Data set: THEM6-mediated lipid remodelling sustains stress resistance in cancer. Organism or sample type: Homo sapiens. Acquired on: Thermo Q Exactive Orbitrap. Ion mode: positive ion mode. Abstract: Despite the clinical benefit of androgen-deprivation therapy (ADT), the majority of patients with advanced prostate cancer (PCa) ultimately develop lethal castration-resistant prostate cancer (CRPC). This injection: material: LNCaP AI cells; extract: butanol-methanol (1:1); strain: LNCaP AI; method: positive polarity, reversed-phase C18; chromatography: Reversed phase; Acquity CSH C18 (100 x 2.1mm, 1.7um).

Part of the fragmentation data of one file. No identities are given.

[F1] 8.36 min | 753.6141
184.0734,1.00 753.6091,0.03

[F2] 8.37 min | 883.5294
172.0158,0.08 176.7810,0.07 231.8832,0.08 286.9900,1.00 519.3027,0.09 584.3641,0.09 685.7737,0.10 872.5453,0.11 883.5294,0.55

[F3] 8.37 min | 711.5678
73.8985,0.03 77.0754,0.03 225.2219,0.04 230.8015,0.04 272.2974,0.07 384.9289,0.04 570.5482,1.00 638.5606,0.04 654.0486,0.04

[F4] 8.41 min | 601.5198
67.0545,0.11 80.9086,0.09 81.0700,0.23 89.0598,0.16 95.0855,0.17 97.1013,0.09 133.0866,0.22 300.0237,0.11 339.2906,0.12 415.7982,0.12 416.2557,0.10 601.5176,1.00

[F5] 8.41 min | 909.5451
67.9587,0.04 119.8628,0.05 286.9902,1.00 439.7041,0.05 653.2773,0.06 737.9584,0.06 909.5419,0.76

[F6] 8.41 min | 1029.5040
74.8864,0.07 217.7486,0.08 286.9911,0.62 388.9375,0.09 552.3494,0.09 909.5469,1.00 1004.5059,0.12

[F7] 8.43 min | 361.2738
57.9957,0.38 67.0545,0.40 79.0543,0.48 81.0703,0.47 91.0542,0.49 93.0700,0.67 95.0856,0.55 110.8907,0.40 119.0855,0.98 129.0183,0.83 185.0812,1.00 248.2628,0.47 259.1206,0.46 291.9424,0.49 361.2710,0.62

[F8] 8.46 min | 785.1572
86.0965,0.02 184.0734,1.00 185.0769,0.05

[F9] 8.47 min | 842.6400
92.0565,0.02 96.0138,0.03 182.2005,0.03 184.0734,1.00 564.3456,0.03 615.0475,0.03 657.5696,0.15 715.6517,0.03 751.3360,0.03 780.6235,0.03 784.5812,0.15

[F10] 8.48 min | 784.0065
86.0965,0.02 184.0735,1.00

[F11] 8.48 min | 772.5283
86.0965,0.02 184.0735,1.00

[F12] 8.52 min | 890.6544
112.0320,0.06 264.2690,1.00 530.5322,0.09 548.5388,0.37 839.9084,0.09 864.0588,0.07

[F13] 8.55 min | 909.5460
73.0773,0.13 80.0340,0.15 115.8942,0.13 281.9543,0.19 286.9910,1.00 338.0113,0.23 503.2199,0.17 632.5704,0.33 909.5347,0.97

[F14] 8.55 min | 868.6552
60.8883,0.05 184.0733,1.00 263.2248,0.08 378.1531,0.07 409.1155,0.07 675.4786,0.08 690.1273,0.09 690.2549,0.09 766.4461,0.08

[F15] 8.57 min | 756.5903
86.0967,0.10 146.9818,0.35 184.0734,1.00 551.5007,0.08 573.4841,0.22 697.4805,0.13

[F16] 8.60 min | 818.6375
184.0734,1.00 760.5830,0.09

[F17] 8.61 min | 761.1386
86.0965,0.02 184.0734,1.00 185.0769,0.05

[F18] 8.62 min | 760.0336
184.0735,1.00

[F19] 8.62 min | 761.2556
86.0965,0.02 184.0735,1.00 185.0770,0.05

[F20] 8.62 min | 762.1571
86.0965,0.02 184.0735,1.00 185.0770,0.16 186.0779,0.02

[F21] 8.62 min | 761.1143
86.0965,0.02 184.0735,1.00 185.0770,0.02

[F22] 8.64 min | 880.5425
73.9626,0.07 86.0965,0.13 146.9822,0.79 184.0734,0.11 328.9518,0.10 476.7710,0.11 599.4999,1.00 612.7567,0.11 723.4919,0.45 782.5618,0.98 864.5853,0.10

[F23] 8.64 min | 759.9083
86.0965,0.03 184.0734,1.00

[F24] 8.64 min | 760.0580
184.0735,1.00

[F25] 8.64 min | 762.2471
86.0965,0.02 184.0734,1.00 185.0770,0.17 186.0778,0.03

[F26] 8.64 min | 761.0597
86.0965,0.02 184.0734,1.00 185.0770,0.05

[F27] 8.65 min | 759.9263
86.0965,0.03 184.0735,1.00

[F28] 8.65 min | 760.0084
86.0964,0.02 184.0734,1.00

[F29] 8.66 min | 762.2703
86.0964,0.03 184.0734,1.00 185.0769,0.17 186.0777,0.03

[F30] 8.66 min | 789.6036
69.0700,0.02 71.0858,0.02 81.0700,0.03 83.0857,0.03 95.0856,0.05 97.1013,0.03 109.1013,0.04 111.1171,0.02 123.1167,0.03 184.0735,0.53 185.0771,0.17 186.0781,0.15 265.2532,0.06 267.2673,0.02 341.3063,0.02 352.2840,0.03 605.5510,1.00

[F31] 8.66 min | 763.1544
86.0964,0.03 184.0734,1.00 185.0769,0.27 186.0778,0.14

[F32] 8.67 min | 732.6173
184.0735,1.00 185.0769,0.09 591.5231,0.03

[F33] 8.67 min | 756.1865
81.1062,0.10 184.0739,1.00 236.2981,0.13 282.0055,0.12 372.4432,0.12 545.6806,0.15 559.3072,0.12 615.5370,0.94

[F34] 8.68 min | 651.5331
52.9447,0.23 57.0702,0.23 83.0856,0.29 91.0543,0.25 94.9167,0.24 598.7906,0.27 624.8862,0.28 651.5326,1.00

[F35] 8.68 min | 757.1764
184.0735,1.00 615.5312,0.02

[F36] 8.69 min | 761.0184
86.0965,0.02 184.0734,1.00 185.0770,0.04

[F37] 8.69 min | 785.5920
184.0735,1.00

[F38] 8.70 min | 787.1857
86.0965,0.02 184.0734,1.00 185.0769,0.05

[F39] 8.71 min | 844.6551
184.0735,1.00 786.6040,0.11

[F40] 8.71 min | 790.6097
57.0703,0.03 71.0857,0.03 81.0700,0.04 83.0856,0.04 85.1012,0.02 95.0857,0.06 97.1013,0.05 109.1013,0.04 111.1169,0.03 123.1170,0.02 184.0734,0.13 185.0771,0.05 186.0778,0.05 265.2527,0.05 267.2682,0.03 339.2892,0.02 341.3058,0.02 352.2854,0.03 605.5510,1.00 606.5544,0.05

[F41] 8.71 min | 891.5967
81.0701,0.04 85.1015,0.02 95.0857,0.09 97.1015,0.03 109.1014,0.04 184.0737,0.58 341.3048,0.03 373.4197,0.02 631.5672,1.00 654.0472,0.02 678.0667,0.02 760.5814,0.09 878.1768,0.03

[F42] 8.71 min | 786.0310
86.0965,0.02 184.0735,1.00

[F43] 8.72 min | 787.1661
86.0965,0.02 184.0735,1.00 185.0770,0.05

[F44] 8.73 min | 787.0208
86.0965,0.02 184.0735,1.00 185.0769,0.03

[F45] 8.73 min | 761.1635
86.0965,0.02 184.0736,1.00 185.0770,0.06

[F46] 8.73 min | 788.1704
86.0965,0.02 184.0735,1.00 185.0770,0.16 186.0779,0.03

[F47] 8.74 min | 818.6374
72.0643,0.02 79.8967,0.02 122.9938,0.02 130.0771,0.02 184.0735,1.00 242.8068,0.03 449.3295,0.03 632.5635,0.03 633.5717,0.19 677.5524,0.24 760.5763,0.16

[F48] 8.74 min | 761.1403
86.0965,0.02 184.0735,1.00 185.0770,0.04

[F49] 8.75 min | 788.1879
86.0965,0.02 184.0734,1.00 185.0770,0.16 186.0779,0.03

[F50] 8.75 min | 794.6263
184.0735,1.00 605.5529,0.04 653.5496,0.30 794.6197,0.03

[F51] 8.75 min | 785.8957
86.0963,0.02 184.0730,1.00
